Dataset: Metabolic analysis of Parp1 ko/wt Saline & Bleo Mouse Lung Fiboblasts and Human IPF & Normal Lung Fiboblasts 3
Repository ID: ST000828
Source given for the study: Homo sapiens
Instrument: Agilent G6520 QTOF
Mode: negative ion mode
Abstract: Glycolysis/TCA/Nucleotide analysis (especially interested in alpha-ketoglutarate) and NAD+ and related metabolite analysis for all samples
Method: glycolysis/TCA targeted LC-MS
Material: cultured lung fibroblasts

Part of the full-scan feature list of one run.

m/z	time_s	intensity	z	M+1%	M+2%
1036.057	326	6.3e2	-	-	-
1015.989	326	6.0e2	-	-	-
909.990	326	6.0e2	-	-	-
976.003	326	5.9e2	-	-	-
1092.135	326	5.7e2	-	-	-
1005.015	326	5.6e2	-	-	-
92.927	326	5.5e2	-	-	-
427.008	326	5.4e2	-	-	-
195.030	326	5.1e2	-	-	-
756.983	326	4.7e2	-	-	-
866.005	326	4.6e2	-	-	-
984.987	327	6.9e2	-	-	-
325.015	327	5.5e2	-	-	-
316.064	327	5.0e2	-	-	-
960.993	328	6.6e2	-	-	-
422.993	328	5.5e2	-	-	-
876.993	328	5.2e2	-	-	-
503.963	328	5.1e2	-	-	-
882.994	328	5.1e2	-	-	-
1090.035	328	5.1e2	-	-	-
257.237	328	4.6e2	-	-	-
130.087	329	9.4e2	-	-	-
305.248	329	8.9e2	-	-	-
417.071	329	7.8e2	-	-	-
113.019	329	6.7e2	-	-	-
840.006	329	6.5e2	-	-	-
185.155	329	5.4e2	-	-	-
1176.235	330	9.9e2	1	44	-
449.096	330	7.3e2	-	-	-
194.905	330	6.6e2	-	-	-
136.893	330	6.0e2	-	-	-
271.154	330	5.7e2	-	-	-
215.031	330	5.1e2	-	-	-
1020.028	330	4.5e2	-	-	-
265.150	331	5.8e2	-	-	-
989.024	331	5.0e2	-	-	-
828.984	332	6.9e2	-	-	-
303.231	332	6.6e2	-	-	-
209.933	332	4.6e2	-	-	-
223.020	333	1.0e3	-	-	-
423.089	333	5.3e2	-	-	-
262.060	334	7.0e2	-	-	-
387.021	334	6.7e2	-	-	-
293.176	334	6.7e2	-	-	-
332.912	334	6.3e2	-	-	-
345.085	334	6.1e2	-	-	-
142.020	335	6.3e2	-	-	-
177.043	335	6.0e2	-	-	-
469.014	335	4.5e2	-	-	-
253.216	336	1.0e3	-	-	-
298.998	336	9.4e2	-	-	-
262.064	336	7.9e2	-	-	-
858.975	336	7.4e2	-	-	-
380.988	336	5.6e2	-	-	-
1043.049	336	5.1e2	-	-	-
882.998	336	5.0e2	-	-	-
591.980	336	4.9e2	-	-	-
725.529	336	4.6e2	-	-	-
299.004	338	8.4e2	-	-	-
1005.006	338	5.4e2	-	-	-
257.927	339	6.0e2	-	-	-
232.923	340	8.0e2	-	-	-
113.020	340	7.9e2	-	-	-
136.935	340	4.8e2	-	-	-
174.987	341	7.4e2	-	-	-
225.078	341	4.8e2	-	-	-
269.245	342	7.0e2	-	-	-
345.091	342	6.9e2	-	-	-
276.933	342	5.6e2	-	-	-
999.008	343	6.0e2	-	-	-
181.003	344	6.9e2	-	-	-
242.176	344	6.2e2	-	-	-
332.919	345	6.3e2	-	-	-
116.074	345	6.1e2	-	-	-
210.933	346	9.6e2	-	-	-
150.933	346	7.3e2	-	-	-
345.085	346	6.8e2	-	-	-
269.247	347	9.4e2	-	-	-
312.908	347	9.2e2	-	-	-
274.050	349	9.1e2	-	-	-
235.178	349	8.6e2	-	-	-
185.154	349	6.4e2	-	-	-
209.070	349	5.6e2	-	-	-
276.049	350	5.0e2	-	-	-
314.904	351	5.5e2	-	-	-
269.243	352	6.9e2	-	-	-
211.062	352	6.8e2	-	-	-
709.940	352	5.8e2	-	-	-
999.021	352	5.4e2	-	-	-
330.973	352	4.8e2	-	-	-
194.905	353	5.6e2	-	-	-
253.216	354	9.0e2	-	-	-
715.977	354	6.6e2	-	-	-
225.079	354	6.1e2	-	-	-
423.090	354	4.6e2	-	-	-
250.040	355	6.3e2	-	-	-
259.922	355	5.1e2	-	-	-
242.177	356	6.5e2	-	-	-
357.929	357	9.7e2	-	-	-
417.073	357	9.0e2	-	-	-
305.018	357	8.6e2	-	-	-
271.085	357	7.6e2	-	-	-
469.944	357	7.4e2	-	-	-
387.018	357	6.2e2	-	-	-
329.091	358	4.5e2	-	-	-
1008.006	359	8.0e2	-	-	-
138.020	359	7.2e2	-	-	-
999.012	359	6.9e2	-	-	-
883.999	359	5.9e2	-	-	-
293.175	360	8.7e2	-	-	-
171.101	360	6.1e2	-	-	-
136.889	360	6.1e2	-	-	-
180.999	360	5.8e2	-	-	-
235.180	361	1.0e3	-	-	-
286.104	361	5.9e2	-	-	-
1036.060	361	4.9e2	-	-	-
223.024	362	6.8e2	-	-	-
354.857	362	4.6e2	-	-	-
130.994	363	5.5e2	-	-	-
253.218	364	9.6e2	-	-	-
116.072	364	6.0e2	-	-	-
345.083	364	5.9e2	-	-	-
262.060	365	6.9e2	-	-	-
199.170	366	7.9e2	-	-	-
311.167	366	7.8e2	-	-	-
345.090	366	7.4e2	-	-	-
603.954	366	5.4e2	-	-	-
249.973	366	5.3e2	-	-	-
858.973	366	4.7e2	-	-	-
195.031	366	4.7e2	-	-	-
274.050	367	9.9e2	-	-	-
150.935	367	7.0e2	-	-	-
92.927	367	5.8e2	-	-	-
299.003	368	8.0e2	-	-	-
1034.991	369	6.5e2	-	-	-
265.147	369	4.6e2	-	-	-
387.018	370	5.3e2	-	-	-
365.029	372	6.5e2	-	-	-
314.908	372	4.6e2	-	-	-
177.042	373	8.0e2	-	-	-
347.009	373	7.7e2	-	-	-
142.019	374	5.0e2	-	-	-
417.073	375	7.8e2	-	-	-
469.939	375	4.5e2	-	-	-
305.247	377	6.0e2	-	-	-
271.156	377	5.9e2	-	-	-
185.154	378	6.2e2	-	-	-
388.821	378	5.1e2	-	-	-
151.051	378	4.7e2	-	-	-
603.962	379	8.3e2	-	-	-
1046.013	379	7.0e2	-	-	-
481.956	379	6.2e2	-	-	-
209.067	379	5.7e2	-	-	-
279.232	379	5.7e2	-	-	-
250.041	379	5.2e2	-	-	-
271.154	381	5.6e2	-	-	-
150.934	382	8.0e2	-	-	-
325.019	382	5.2e2	-	-	-
152.935	382	5.2e2	-	-	-
256.988	382	4.7e2	-	-	-
989.014	382	4.6e2	-	-	-
151.050	385	4.5e2	-	-	-
299.001	386	8.8e2	-	-	-
293.176	386	7.6e2	-	-	-
757.981	386	6.0e2	-	-	-
1010.022	386	5.2e2	-	-	-
171.101	387	6.5e2	-	-	-
249.971	387	5.3e2	-	-	-
174.990	390	7.9e2	-	-	-
340.992	390	7.0e2	-	-	-
866.995	390	5.6e2	1	60	-
997.295	390	5.1e2	-	-	-
242.176	390	4.9e2	-	-	-
286.099	390	4.7e2	-	-	-
152.936	390	4.6e2	-	-	-
345.090	391	7.2e2	-	-	-
417.075	391	6.4e2	-	-	-
709.940	391	6.2e2	-	-	-
195.034	391	5.2e2	-	-	-
293.173	391	4.9e2	-	-	-
423.090	391	4.6e2	-	-	-
305.016	392	8.1e2	-	-	-
194.905	392	5.5e2	-	-	-
380.989	392	4.8e2	-	-	-
94.925	392	4.7e2	-	-	-
185.153	393	4.6e2	-	-	-
174.955	393	4.5e2	-	-	-
262.057	394	7.0e2	-	-	-
225.081	395	6.5e2	-	-	-
316.062	395	5.1e2	-	-	-
250.037	396	7.0e2	-	-	-
305.246	396	5.1e2	-	-	-
858.979	396	5.1e2	-	-	-
388.821	396	4.9e2	-	-	-
311.165	398	5.6e2	-	-	-
152.934	398	5.3e2	-	-	-
113.022	399	6.3e2	-	-	-
279.230	399	6.1e2	-	-	-
118.971	399	4.6e2	-	-	-
269.244	401	7.1e2	-	-	-
303.231	401	6.3e2	-	-	-
274.051	403	1.0e3	-	-	-
305.021	403	8.6e2	-	-	-
1010.011	403	6.2e2	-	-	-
194.907	405	5.5e2	-	-	-
130.993	406	6.1e2	-	-	-
249.974	406	5.8e2	-	-	-
325.012	406	4.9e2	-	-	-
867.001	406	4.7e2	-	-	-
968.999	407	8.6e2	-	-	-
271.083	407	7.8e2	-	-	-
332.917	407	7.0e2	-	-	-
181.002	407	5.6e2	-	-	-
314.905	407	5.0e2	-	-	-
277.048	407	4.9e2	-	-	-
449.097	408	7.0e2	-	-	-
312.907	410	8.4e2	-	-	-
269.250	410	6.7e2	-	-	-
388.818	410	5.1e2	-	-	-
357.930	411	7.2e2	-	-	-
257.925	411	7.1e2	-	-	-
999.013	412	6.7e2	-	-	-
223.021	412	6.3e2	-	-	-
340.996	412	5.6e2	-	-	-
279.233	412	5.3e2	-	-	-
481.963	412	5.1e2	-	-	-
316.061	412	4.8e2	-	-	-
259.919	413	5.4e2	-	-	-
293.178	414	5.3e2	-	-	-
250.038	415	7.1e2	-	-	-
130.085	415	6.3e2	-	-	-
271.157	415	5.9e2	-	-	-
130.993	416	5.3e2	-	-	-
388.820	416	5.2e2	-	-	-
469.945	416	5.0e2	-	-	-
1007.987	417	6.8e2	-	-	-
311.170	417	6.8e2	-	-	-
136.935	418	6.3e2	-	-	-
211.062	419	6.1e2	-	-	-
1006.977	419	5.3e2	-	-	-
197.806	419	4.7e2	-	-	-
345.007	420	4.9e2	-	-	-
279.230	421	6.6e2	-	-	-
199.167	421	6.2e2	-	-	-
316.058	421	4.7e2	-	-	-
92.927	422	4.7e2	-	-	-
978.976	423	1.0e3	-	-	-
225.078	423	7.5e2	-	-	-
262.059	423	7.1e2	-	-	-
242.174	423	6.5e2	-	-	-
171.102	423	5.9e2	-	-	-
151.050	423	5.9e2	-	-	-
257.922	424	5.3e2	-	-	-
232.922	425	6.3e2	-	-	-
177.042	425	6.2e2	-	-	-
152.933	426	7.6e2	-	-	-
380.987	426	5.3e2	-	-	-
223.021	428	6.0e2	-	-	-
274.048	429	9.1e2	-	-	-
305.250	429	7.0e2	-	-	-
985.005	429	6.3e2	-	-	-
201.034	429	6.2e2	-	-	-
884.004	430	7.3e2	-	-	-
332.912	430	7.0e2	-	-	-
269.246	430	6.8e2	-	-	-
897.017	431	9.3e2	-	-	-
999.013	431	7.6e2	-	-	-
279.232	431	7.3e2	-	-	-
828.985	431	6.2e2	-	-	-
209.070	431	5.1e2	-	-	-
274.052	432	1.0e3	-	-	-
709.939	432	6.0e2	-	-	-
152.936	432	5.7e2	-	-	-
265.147	432	5.1e2	-	-	-
311.167	433	7.5e2	-	-	-
365.029	433	5.6e2	-	-	-
435.081	434	9.7e2	-	-	-
345.090	434	4.9e2	-	-	-
262.060	435	7.0e2	-	-	-
449.099	435	6.4e2	-	-	-
130.088	435	5.7e2	-	-	-
197.060	435	5.1e2	-	-	-
177.035	437	9.8e2	-	-	-
339.026	437	5.2e2	-	-	-
882.995	437	5.2e2	-	-	-
177.039	438	7.0e2	-	-	-
232.925	438	5.9e2	-	-	-
1006.988	438	5.0e2	-	-	-
423.091	439	5.6e2	-	-	-
174.990	440	8.5e2	-	-	-
211.062	440	6.0e2	-	-	-
271.153	440	5.3e2	-	-	-
305.245	440	5.0e2	-	-	-
312.906	441	8.1e2	-	-	-
223.022	442	7.4e2	-	-	-
757.978	442	6.4e2	-	-	-
388.817	443	5.4e2	-	-	-
345.007	443	5.4e2	-	-	-
118.970	443	4.9e2	-	-	-
225.083	444	6.1e2	-	-	-
195.028	444	5.9e2	-	-	-
481.960	444	5.8e2	-	-	-
271.086	445	6.5e2	-	-	-
839.999	445	4.9e2	-	-	-
989.018	445	4.6e2	-	-	-
208.072	446	9.6e2	-	-	-
223.018	446	7.1e2	-	-	-
314.906	446	6.9e2	-	-	-
345.086	446	5.8e2	-	-	-
257.926	447	7.5e2	-	-	-
299.001	447	9.7e2	-	-	-
242.174	447	9.6e2	-	-	-
249.971	447	6.3e2	-	-	-
209.069	448	6.0e2	-	-	-
286.103	450	6.9e2	-	-	-
282.250	450	5.2e2	-	-	-
305.249	450	5.2e2	-	-	-
352.857	450	5.0e2	-	-	-
999.018	451	8.6e2	-	-	-
271.082	451	8.0e2	-	-	-
92.927	451	6.2e2	-	-	-
1005.010	451	5.6e2	-	-	-
151.050	451	4.9e2	-	-	-
115.039	452	5.3e2	-	-	-
481.969	452	5.3e2	-	-	-
185.154	452	5.0e2	-	-	-
300.183	452	4.7e2	-	-	-
924.047	452	4.5e2	-	-	-
1080.010	453	6.2e2	-	-	-
858.974	453	5.4e2	-	-	-
1036.069	453	4.7e2	-	-	-
258.985	454	4.7e2	-	-	-
225.078	456	8.7e2	-	-	-
249.976	456	6.9e2	-	-	-
250.035	456	6.7e2	-	-	-
142.019	456	5.3e2	-	-	-
386.822	456	4.6e2	-	-	-
999.007	457	6.5e2	-	-	-
332.918	457	5.8e2	-	-	-
828.989	457	5.7e2	-	-	-
150.936	457	5.3e2	-	-	-
330.922	458	9.2e2	-	-	-
994.028	458	6.4e2	-	-	-
1034.984	458	5.7e2	-	-	-
884.006	459	6.1e2	-	-	-
316.059	459	6.1e2	-	-	-
305.019	460	1.1e3	-	-	-
223.020	460	7.5e2	-	-	-
593.975	460	5.9e2	-	-	-
209.068	460	5.7e2	-	-	-
279.227	460	5.3e2	-	-	-
116.072	460	5.0e2	-	-	-
242.176	461	6.9e2	-	-	-
293.177	461	5.7e2	-	-	-
469.944	461	5.6e2	-	-	-
351.218	461	4.6e2	-	-	-
211.061	462	5.6e2	-	-	-
345.089	462	5.6e2	-	-	-
265.147	462	5.2e2	-	-	-
269.245	463	6.7e2	-	-	-
194.905	466	7.1e2	-	-	-
449.100	466	4.6e2	-	-	-
174.989	468	7.7e2	-	-	-
232.924	468	6.4e2	-	-	-
311.165	468	5.7e2	-	-	-
136.892	469	7.0e2	-	-	-
223.018	469	6.7e2	-	-	-
417.069	470	6.6e2	-	-	-
199.166	470	6.2e2	-	-	-
152.933	470	6.1e2	-	-	-
305.245	470	5.3e2	-	-	-
882.993	470	5.1e2	-	-	-
867.002	470	5.1e2	-	-	-
116.072	471	8.6e2	-	-	-
171.101	471	7.1e2	-	-	-
481.957	471	4.5e2	-	-	-
387.015	472	5.0e2	-	-	-
177.036	473	8.0e2	-	-	-
884.012	473	5.9e2	-	-	-
365.032	473	5.5e2	-	-	-
357.931	474	8.8e2	-	-	-
210.931	475	8.8e2	-	-	-
249.973	475	7.4e2	-	-	-
121.030	476	8.0e2	-	-	-
223.022	477	7.2e2	-	-	-
303.233	477	5.5e2	-	-	-
709.938	478	6.1e2	-	-	-
211.064	479	5.2e2	-	-	-
347.012	480	8.7e2	-	-	-
138.021	480	5.0e2	-	-	-
1007.999	481	1.1e3	-	-	-
1176.233	481	9.9e2	-	-	-
1046.005	481	9.4e2	-	-	-
603.958	481	8.5e2	-	-	-
174.993	481	7.8e2	-	-	-
828.988	481	6.8e2	-	-	-
709.943	481	6.3e2	-	-	-
113.021	481	6.2e2	-	-	-
999.026	481	5.7e2	-	-	-
840.002	481	4.8e2	-	-	-
